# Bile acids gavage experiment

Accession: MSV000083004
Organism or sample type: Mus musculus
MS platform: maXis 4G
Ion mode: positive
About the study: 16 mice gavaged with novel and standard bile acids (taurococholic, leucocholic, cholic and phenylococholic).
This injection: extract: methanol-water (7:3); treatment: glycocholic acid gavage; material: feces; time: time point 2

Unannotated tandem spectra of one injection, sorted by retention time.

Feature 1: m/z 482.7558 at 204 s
big peaks (25-100%): [187.146,215.139]
mid-size peaks (5-25%): [86.095,116.074,136.079,169.136,175.123,183.120,185.099,187.104,188.147,195.115,197.131,209.131,213.086,213.123,216.144,227.181,233.097,239.140,240.135,249.110,250.123,251.085,251.121,252.121,253.144,255.073,255.129,256.087,299.169,300.122,319.150,425.210,426.212,480.228]

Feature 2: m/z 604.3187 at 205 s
big peaks (25-100%): [180.104,206.118,275.177,454.267,520.278,604.323]
mid-size peaks (5-25%): [84.087,102.060,116.075,136.079,147.118,150.094,162.092,187.145,198.117,205.136,216.123,220.131,234.133,236.111,263.176,264.177,277.192,279.131,288.204,289.196,293.153,313.172,341.170,349.200,366.218,425.245,455.275,521.279,550.288,551.287]

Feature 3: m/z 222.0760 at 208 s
big peaks (25-100%): [116.052,134.063,144.048,162.057]
mid-size peaks (5-25%): [89.042,105.061,106.071,107.053,133.054,145.048,148.041,163.062]
small peaks (0-5%): [77.025,79.061,80.057,94.983,104.052,108.056,117.064,123.057,130.071,134.995,135.068,144.019,149.034,164.060,165.072,170.967,174.993,177.989,178.034,184.112,194.991,196.999,214.132,218.060]

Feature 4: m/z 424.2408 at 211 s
big peaks (25-100%): [100.080,118.090]
mid-size peaks (5-25%): [84.051,86.100,110.074,116.076,119.092,120.085,128.072,130.068,159.093,217.079,231.170,259.091]
small peaks (0-5%): [107.044,119.052,132.088,144.080,149.064,156.078,175.115,178.133,179.046,183.070,195.119,197.132,199.107,204.114,228.018,229.117,251.121,253.108,262.190,268.101,293.122,382.215]

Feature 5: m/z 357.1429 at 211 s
big peaks (25-100%): [227.081,357.146]
mid-size peaks (5-25%): [120.088,125.066,139.038,144.078,146.068,148.078,153.036,155.120,158.081,167.114,170.061,173.133,181.099,187.124,189.110,195.114,214.117,220.076,221.083,223.097,227.113,228.047,247.042,255.074,265.046,265.084,266.100,283.073,285.079,288.021,292.078,303.096,320.064,339.128]

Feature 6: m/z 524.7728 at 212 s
big peaks (25-100%): [102.060,129.106,157.101,175.123,288.202,435.273]
mid-size peaks (5-25%): [120.085,130.109,133.068,185.163,186.166,187.112,189.121,199.070,201.122,209.057,211.143,213.120,215.147,223.153,226.081,230.073,258.157,286.135,295.088,298.171,313.105,324.098,341.108,383.152,395.146,412.190,470.197,480.165,522.261,522.308]

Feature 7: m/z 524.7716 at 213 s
big peaks (25-100%): [129.106,157.100,175.117,213.124,271.171,435.270]
mid-size peaks (5-25%): [84.049,86.100,102.061,116.075,120.087,126.057,136.079,143.118,171.150,173.132,181.060,182.078,185.170,200.148,204.136,206.093,213.158,226.081,275.168,288.206,294.187,341.111,359.113,377.137,388.252,413.158,413.178,436.265,522.339,523.213]

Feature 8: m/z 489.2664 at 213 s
big peaks (25-100%): [116.074,120.083,199.145]
mid-size peaks (5-25%): [98.101,129.105,136.079,145.067,147.116,165.057,171.152,187.075,191.071,200.106,200.141,227.138,228.146,236.129,237.126,263.141,279.136,290.138,307.165]
small peaks (0-5%): [86.104,88.081,143.088,166.050,175.127,181.093,181.134,206.073,213.129,226.116,253.150,273.118,286.133,314.110]

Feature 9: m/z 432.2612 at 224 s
big peaks (25-100%): [86.102,136.078,147.115,215.103,216.120,249.159,260.197,279.097,328.183,378.167]
mid-size peaks (5-25%): [110.074,120.088,121.088,129.109,130.091,137.085,159.066,159.096,169.135,175.082,187.107,199.186,200.191,207.120,218.147,240.174,250.163,251.106,291.166,311.199,329.206,373.279,379.176,392.183,430.225,432.258]

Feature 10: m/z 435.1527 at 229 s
big peaks (25-100%): [435.155]
mid-size peaks (5-25%): [130.090,305.092,417.140]
small peaks (0-5%): [87.060,102.062,110.074,112.078,117.072,120.083,123.048,131.049,131.070,136.076,137.064,147.051,147.113,169.082,179.074,180.083,180.102,185.133,203.048,216.138,221.111,242.091,255.140,258.115,271.122,277.101,281.071,301.121,313.142,333.090,361.078,432.253]

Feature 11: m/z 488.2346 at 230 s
big peaks (25-100%): [138.058,166.051,295.166]
mid-size peaks (5-25%): [86.104,107.091,108.049,112.083,116.077,120.085,122.065,126.062,129.069,130.094,136.080,150.059,156.082,157.089,166.095,167.057,170.061,170.120,180.101,181.099,183.151,192.067,213.127,217.136,227.141,246.053,251.138,263.106,263.139,293.138,297.143,301.149,341.164]

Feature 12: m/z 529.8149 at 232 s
big peaks (25-100%): [199.182,227.178]
mid-size peaks (5-25%): [86.104,116.074,120.084,136.078,141.106,160.098,165.060,185.089,197.125,200.194,214.141,215.136,225.154,228.181,229.157,243.137,253.154,271.170,273.158,286.155,289.179,298.204,303.170,309.121,331.125,381.715,418.221,502.214,513.229,515.305,527.225,527.286,527.331,528.277]

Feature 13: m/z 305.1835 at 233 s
big peaks (25-100%): [120.086,121.092,180.104]
mid-size peaks (5-25%): [77.047,105.076,107.053,107.090,109.067,124.080,126.099,130.068,132.062,133.074,134.098,138.094,146.032,146.073,147.068,152.116,160.115,161.000,162.086,164.010,166.068,168.046,173.132,181.099,184.002,185.051,195.171,197.029,200.108,211.108,214.046,259.093,288.194]

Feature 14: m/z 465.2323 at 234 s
big peaks (25-100%): [465.232]
mid-size peaks (5-25%): [110.072,120.085,136.078,137.060,143.087,156.080,202.059,213.156,254.070,272.074,361.138,379.149,462.266]
small peaks (0-5%): [84.050,105.077,130.088,133.104,145.102,153.110,157.102,159.118,169.101,177.053,180.104,193.120,217.089,240.087,261.114,263.083,295.101,310.094,312.120,316.203,444.202,448.278]

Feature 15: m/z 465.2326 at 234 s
big peaks (25-100%): [465.234]
mid-size peaks (5-25%): [110.076,120.084,254.072]
small peaks (0-5%): [122.109,130.089,132.045,136.067,143.119,147.079,149.097,156.084,157.079,163.035,168.109,180.099,187.037,188.070,205.060,205.093,206.116,207.084,211.078,211.142,218.062,230.083,233.111,257.161,277.130,289.140,343.136,361.142,377.136,379.142,452.196,463.254]

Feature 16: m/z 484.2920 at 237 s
big peaks (25-100%): [110.076,149.061,156.081,180.106,206.117,438.297]
mid-size peaks (5-25%): [120.085,136.078,166.087,173.132,175.116,183.111,183.148,184.112,188.077,197.163,207.116,207.156,215.144,217.100,225.155,242.115,270.140,276.123,277.187,312.183,318.213,319.200,336.229,379.133,420.273,436.282,439.297,466.271,466.306,482.289]

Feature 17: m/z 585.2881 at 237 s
big peaks (25-100%): [166.052,585.293]
mid-size peaks (5-25%): [116.075,120.087,122.063,126.058,138.057,167.055,181.099,251.135,277.159,295.164,541.262]
small peaks (0-5%): [129.104,139.063,147.117,163.040,164.075,170.125,180.105,192.062,203.114,210.089,213.087,213.118,219.114,233.123,233.165,261.162,263.136,267.088,273.129,276.170,279.137,323.158,542.266]

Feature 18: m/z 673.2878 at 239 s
big peaks (25-100%): [343.167,344.169,469.255,553.301,673.291]
mid-size peaks (5-25%): [116.071,120.084,159.100,166.091,173.132,177.056,184.076,186.126,197.129,199.076,215.141,228.132,229.123,244.135,247.110,254.067,275.158,285.186,287.120,314.155,323.091,345.181,495.265,511.286,512.291,523.293,548.208,549.212,550.194,554.315,637.325]

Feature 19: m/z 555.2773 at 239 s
big peaks (25-100%): [136.042,265.154]
mid-size peaks (5-25%): [137.046,144.103,148.007,180.102,206.119,221.127,222.128,266.153,511.251,512.248,553.320,555.280]
small peaks (0-5%): [116.076,120.083,129.108,143.125,156.078,167.079,187.080,187.150,213.160,215.138,219.112,246.111,249.122,254.163,260.197,267.108,267.133,293.206,328.164,513.251,518.262,552.320]

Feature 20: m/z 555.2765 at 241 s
big peaks (25-100%): [136.043,265.155]
mid-size peaks (5-25%): [84.086,119.087,120.083,134.063,137.046,139.094,144.107,151.091,157.139,171.113,180.103,185.129,185.166,187.145,206.118,215.134,217.132,221.128,225.079,228.121,249.129,257.078,261.158,263.178,295.091,303.131,310.152,311.166,397.199,419.174,511.243,553.287,553.325,553.356]

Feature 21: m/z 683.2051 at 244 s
big peaks (25-100%): [333.179,353.098]
mid-size peaks (5-25%): [101.076,120.083,137.066,147.065,166.084,173.128,181.104,191.115,196.141,209.093,212.104,213.122,229.170,236.126,239.109,245.096,273.069,295.095,295.134,303.170,311.117,313.106,318.159,319.163,333.136,334.175,354.100,367.205,371.231,387.075,427.214]
small peaks (0-5%): [199.183,265.258,355.114]

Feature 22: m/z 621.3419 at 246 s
big peaks (25-100%): [120.082,157.136,180.103,218.103,234.110,252.123,263.138,311.173,313.178,329.174,331.186,339.167,353.958,357.178,393.968,477.991,540.001,558.011]
mid-size peaks (5-25%): [86.101,116.077,173.131,185.129,210.075,216.103,221.124,227.101,229.153,295.167,309.082,331.952,340.177,341.177,347.191,415.967,475.988,541.010]

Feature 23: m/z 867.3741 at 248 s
big peaks (25-100%): [867.382]
mid-size peaks (5-25%): [123.051,137.068,184.075,215.103,215.142,229.116,249.076,249.190,253.164,255.132,257.118,263.144,267.097,272.098,285.109,286.174,314.180,317.144,354.120,369.173,371.150,371.193,383.223,386.170,428.220,440.197,454.271,482.188,491.194,519.245,615.229,664.758,702.289,770.325,861.919]

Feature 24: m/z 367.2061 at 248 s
big peaks (25-100%): [180.102]
mid-size peaks (5-25%): [98.063,112.113,114.074,120.087,129.077,133.105,149.023,156.083,157.106,163.007,175.111,181.108,213.081,218.037,239.069,253.190,283.082,367.205]
small peaks (0-5%): [99.011,110.066,121.086,133.084,135.120,142.079,145.083,159.094,186.050,209.117,218.127,218.153,238.123,245.034,255.020,257.099,345.075]

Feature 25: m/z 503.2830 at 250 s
big peaks (25-100%): [169.136,213.161,241.155]
mid-size peaks (5-25%): [86.103,112.116,116.074,120.085,126.133,180.109,214.164,263.138]
small peaks (0-5%): [100.080,117.079,124.115,127.090,130.071,133.106,152.109,156.078,170.135,177.060,197.127,203.120,242.158,247.143,264.142,345.189,501.275,503.290]

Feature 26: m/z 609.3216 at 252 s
big peaks (25-100%): [206.117,207.122,277.190,359.158,440.254,441.251,466.235,467.239,468.251]
mid-size peaks (5-25%): [87.110,116.076,120.084,174.064,191.070,195.088,201.122,223.125,236.129,245.099,263.136,267.163,278.198,299.140,327.133,343.167,344.174,431.174,442.251,458.267,459.264,469.247,591.315,592.333,606.327,607.305,609.313]

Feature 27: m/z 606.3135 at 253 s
big peaks (25-100%): [206.118,277.190,440.253,458.265]
mid-size peaks (5-25%): [207.122,236.130,278.192,293.184,299.143,359.160,441.254,442.265,459.262,466.232,606.316]
small peaks (0-5%): [107.054,110.077,120.085,149.062,180.106,202.110,205.135,222.117,229.154,236.093,237.127,263.141,327.126,343.170,344.172,360.163,467.240]

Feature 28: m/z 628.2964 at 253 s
big peaks (25-100%): [628.298]
small peaks (0-5%): [120.085,147.117,156.084,168.102,180.104,184.076,197.133,201.116,206.118,209.132,215.141,217.067,222.940,226.120,229.117,245.128,255.098,256.193,263.142,275.085,295.152,333.090,343.141,344.167,369.166,398.206,399.175,456.183,503.122,520.274,546.227,560.263,585.228,626.289,626.341]

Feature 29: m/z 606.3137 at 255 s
big peaks (25-100%): [206.119,277.191,440.254,458.267]
mid-size peaks (5-25%): [207.123,236.127,263.143,278.192,293.186,357.097,359.156,441.251,442.265,459.268,466.231,606.319]
small peaks (0-5%): [107.054,120.085,123.045,180.103,200.100,208.124,220.140,221.133,222.118,251.138,253.156,267.170,295.162,297.075,297.144,299.142,313.177,341.155,360.163,424.260]

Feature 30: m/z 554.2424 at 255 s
big peaks (25-100%): [554.243]
mid-size peaks (5-25%): [116.075,120.085,121.102,129.107,136.079,148.007,167.088,173.130,179.118,180.106,187.111,191.065,195.115,199.109,201.120,209.133,210.079,221.127,221.162,223.162,233.161,239.183,249.156,257.105,261.166,285.144,306.158,316.219,347.183,377.284,418.259,536.228,537.228,552.249,552.310]
